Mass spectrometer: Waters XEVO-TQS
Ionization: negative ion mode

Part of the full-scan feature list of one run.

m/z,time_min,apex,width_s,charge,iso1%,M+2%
214.775,0.22,3.8e6,24,-,-,-
189.808,0.22,3.5e6,50,-,-,-
264.771,0.26,3.8e6,37,-,-,-
267.332,0.31,4.0e6,37,-,-,-
136.225,0.35,4.4e6,26,-,-,-
200.947,0.35,4.3e6,40,-,-,-
168.682,0.35,3.5e6,32,-,-,-
168.874,0.40,3.9e6,47,-,-,-
187.696,0.40,3.0e6,16,-,-,-
240.765,0.44,3.8e6,90,-,-,-
241.214,0.44,3.8e6,34,-,-,-
178.669,0.44,3.6e6,42,-,-,-
189.744,0.44,2.7e6,18,-,-,-
217.976,0.44,2.6e6,26,-,-,-
374.682,0.48,3.2e6,29,-,-,-
267.844,0.53,3.8e6,84,-,-,-
241.342,0.53,3.0e6,21,-,-,-
200.755,0.57,4.5e6,90,-,-,-
168.746,0.57,4.1e6,47,-,-,-
218.168,0.57,3.5e6,29,-,-,-
242.046,0.62,4.1e6,21,-,-,-
241.022,0.62,3.8e6,40,-,-,-
310.157,0.62,3.4e6,53,-,-,-
186.095,0.62,3.2e6,16,-,-,-
223.673,0.66,4.2e6,45,-,-,-
210.998,0.66,3.7e6,18,-,-,-
187.632,0.66,3.5e6,32,-,-,-
265.283,0.66,3.4e6,18,-,-,-
241.086,0.70,4.2e6,58,-,-,-
169.130,0.70,3.7e6,40,-,-,-
268.036,0.70,3.5e6,24,-,-,-
265.027,0.70,3.5e6,18,-,-,-
264.707,0.70,3.4e6,26,-,-,-
265.091,0.70,3.3e6,68,-,-,-
339.027,0.75,4.1e6,21,-,-,-
241.150,0.75,3.9e6,47,-,-,-
135.520,0.75,3.8e6,34,-,-,-
267.524,0.75,3.8e6,34,-,-,-
289.289,0.75,3.6e6,18,-,-,-
311.438,0.75,3.1e6,21,-,-,-
235.388,0.79,3.9e6,18,-,-,-
212.918,0.79,3.7e6,58,-,-,-
125.917,0.79,3.7e6,37,-,-,-
374.618,0.79,3.6e6,21,-,-,-
240.701,0.79,3.6e6,32,-,-,-
324.624,0.79,3.3e6,18,-,-,-
310.093,0.79,3.2e6,37,-,-,-
125.981,0.84,3.2e6,45,-,-,-
200.627,0.84,2.8e6,29,-,-,-
123.741,0.88,4.5e6,26,-,-,-
212.662,0.88,3.9e6,16,-,-,-
190.000,0.88,3.7e6,18,-,-,-
123.805,0.92,4.3e6,47,-,-,-
214.519,0.92,4.2e6,24,-,-,-
189.872,0.92,4.2e6,24,-,-,-
124.125,0.92,3.7e6,18,-,-,-
214.455,0.92,3.6e6,16,-,-,-
123.549,0.92,3.6e6,16,-,-,-
212.790,0.92,3.2e6,40,-,-,-
125.725,0.92,3.2e6,16,-,-,-
214.583,0.97,4.5e6,16,-,-,-
188.080,0.97,3.8e6,18,-,-,-
125.853,0.97,3.2e6,37,-,-,-
160.552,1.01,4.1e6,16,-,-,-
125.789,1.01,3.5e6,16,-,-,-
160.680,1.05,4.5e6,13,-,-,-
161.064,1.05,3.8e6,16,-,-,-
174.700,1.05,3.0e6,21,-,-,-
164.841,1.05,2.8e6,18,-,-,-
233.916,1.10,3.5e6,18,-,-,-
172.779,1.10,3.3e6,16,-,-,-
174.828,1.10,3.0e6,13,-,-,-
390.685,1.10,2.9e6,21,-,-,-
248.831,1.10,2.1e6,18,-,-,-
269.316,1.14,3.9e6,16,-,-,-
274.758,1.14,3.7e6,26,-,-,-
311.438,1.14,3.6e6,37,-,-,-
311.374,1.14,3.6e6,26,-,-,-
375.130,1.14,3.2e6,16,-,-,-
248.895,1.14,2.9e6,24,-,-,-
156.711,1.14,2.6e6,16,-,-,-
231.611,1.19,4.2e6,37,-,-,-
275.014,1.19,4.2e6,37,-,-,-
310.862,1.19,4.0e6,24,-,-,-
380.955,1.19,3.6e6,29,-,-,-
391.005,1.19,3.4e6,18,-,-,-
274.822,1.19,3.2e6,42,-,-,-
178.605,1.19,3.2e6,66,-,-,-
293.002,1.19,3.1e6,50,-,-,-
164.905,1.19,3.0e6,50,-,-,-
382.619,1.19,2.9e6,26,-,-,-
151.013,1.19,2.7e6,18,-,-,-
245.759,1.23,4.4e6,53,-,-,-
291.401,1.23,4.4e6,16,-,-,-
232.123,1.23,4.3e6,50,-,-,-
267.780,1.23,4.3e6,18,-,-,-
311.246,1.23,4.3e6,47,-,-,-
178.669,1.23,4.3e6,42,-,-,-
311.054,1.23,4.2e6,37,-,-,-
268.356,1.23,4.1e6,29,-,-,-
292.298,1.23,3.8e6,13,-,-,-
289.737,1.23,3.7e6,18,-,-,-
289.545,1.23,3.5e6,26,-,-,-
201.523,1.23,3.4e6,47,-,-,-
289.865,1.23,3.3e6,13,-,-,-
179.309,1.23,3.3e6,40,-,-,-
390.557,1.23,3.1e6,21,-,-,-
264.899,1.23,3.1e6,34,-,-,-
172.971,1.23,3.1e6,26,-,-,-
117.979,1.23,2.9e6,42,-,-,-
174.636,1.23,2.9e6,18,-,-,-
165.097,1.23,2.8e6,18,-,-,-
231.419,1.23,2.7e6,11,-,-,-
380.635,1.27,3.9e6,40,-,-,-
245.631,1.27,3.8e6,50,-,-,-
311.310,1.27,3.8e6,32,-,-,-
380.571,1.27,3.7e6,42,-,-,-
289.289,1.27,3.4e6,26,-,-,-
220.920,1.27,3.2e6,16,-,-,-
380.507,1.27,3.2e6,37,-,-,-
236.092,1.27,3.2e6,40,-,-,-
236.028,1.27,3.2e6,61,-,-,-
375.066,1.27,3.2e6,50,-,-,-
282.631,1.27,3.0e6,21,-,-,-
338.899,1.27,2.4e6,21,-,-,-
292.234,1.32,4.5e6,21,-,-,-
264.835,1.32,4.2e6,34,-,-,-
218.168,1.32,4.0e6,55,-,-,-
100.053,1.32,3.9e6,42,-,-,-
232.251,1.32,3.9e6,16,-,-,-
339.027,1.32,3.7e6,21,-,-,-
244.222,1.32,3.6e6,40,-,-,-
150.885,1.32,3.5e6,45,-,-,-
218.232,1.32,3.3e6,40,-,-,-
325.393,1.32,3.3e6,29,-,-,-
61.448,1.32,3.1e6,53,-,-,-
210.934,1.32,2.6e6,29,-,-,-
374.746,1.36,4.1e6,32,-,-,-
339.347,1.36,4.0e6,42,-,-,-
118.747,1.36,3.9e6,53,-,-,-
266.500,1.36,3.3e6,32,-,-,-
118.875,1.36,3.1e6,61,-,-,-
285.896,1.36,2.9e6,21,-,-,-
392.733,1.36,2.8e6,16,-,-,-
289.801,1.36,2.4e6,18,-,-,-
375.002,1.41,4.0e6,47,-,-,-
240.829,1.41,4.0e6,50,-,-,-
246.143,1.41,3.9e6,55,-,-,-
381.019,1.41,3.5e6,47,-,-,-
274.950,1.41,3.4e6,47,-,-,-
292.938,1.41,3.3e6,40,-,-,-
380.699,1.41,3.1e6,40,-,-,-
338.835,1.41,3.0e6,24,-,-,-
289.993,1.41,2.9e6,24,-,-,-
241.150,1.41,2.8e6,18,-,-,-
390.621,1.41,2.6e6,29,-,-,-
267.460,1.41,2.2e6,21,-,-,-
381.083,1.45,4.4e6,37,-,-,-
118.939,1.45,4.4e6,47,-,-,-
236.412,1.45,4.0e6,50,-,-,-
380.763,1.45,3.8e6,45,-,-,-
246.079,1.45,3.8e6,40,-,-,-
224.890,1.45,3.7e6,40,-,-,-
119.003,1.45,3.7e6,53,-,-,-
339.283,1.45,3.6e6,32,-,-,-
292.810,1.45,3.6e6,42,-,-,-
381.211,1.45,3.5e6,47,-,-,-
325.136,1.45,3.4e6,50,-,-,-
156.839,1.45,3.2e6,32,-,-,-
382.875,1.45,3.1e6,24,-,-,-
380.891,1.45,3.1e6,47,-,-,-
299.083,1.45,3.0e6,26,-,-,-
324.688,1.45,2.9e6,29,-,-,-
383.003,1.45,2.8e6,40,-,-,-
178.541,1.45,2.6e6,11,-,-,-
245.887,1.49,4.5e6,40,-,-,-
168.682,1.49,4.4e6,40,-,-,-
380.827,1.49,4.2e6,40,-,-,-
374.938,1.49,4.1e6,71,-,-,-
196.850,1.49,4.0e6,34,-,-,-
235.772,1.49,3.7e6,40,-,-,-
168.618,1.49,3.7e6,63,-,-,-
267.396,1.49,3.6e6,29,-,-,-
293.258,1.49,3.4e6,16,-,-,-
267.972,1.49,3.4e6,29,-,-,-
274.630,1.49,3.2e6,13,-,-,-
382.811,1.49,3.2e6,50,-,-,-
267.716,1.49,3.0e6,29,-,-,-
117.339,1.49,2.7e6,24,-,-,-
99.861,1.54,3.7e6,47,-,-,-
225.210,1.54,3.6e6,16,-,-,-
381.147,1.54,3.5e6,45,-,-,-
283.528,1.54,3.4e6,34,-,-,-
238.781,1.54,3.2e6,29,-,-,-
383.068,1.54,3.1e6,18,-,-,-
298.891,1.54,2.9e6,42,-,-,-
239.101,1.54,2.9e6,24,-,-,-
238.973,1.54,2.9e6,34,-,-,-
267.588,1.54,2.9e6,40,-,-,-
157.223,1.54,2.8e6,16,-,-,-
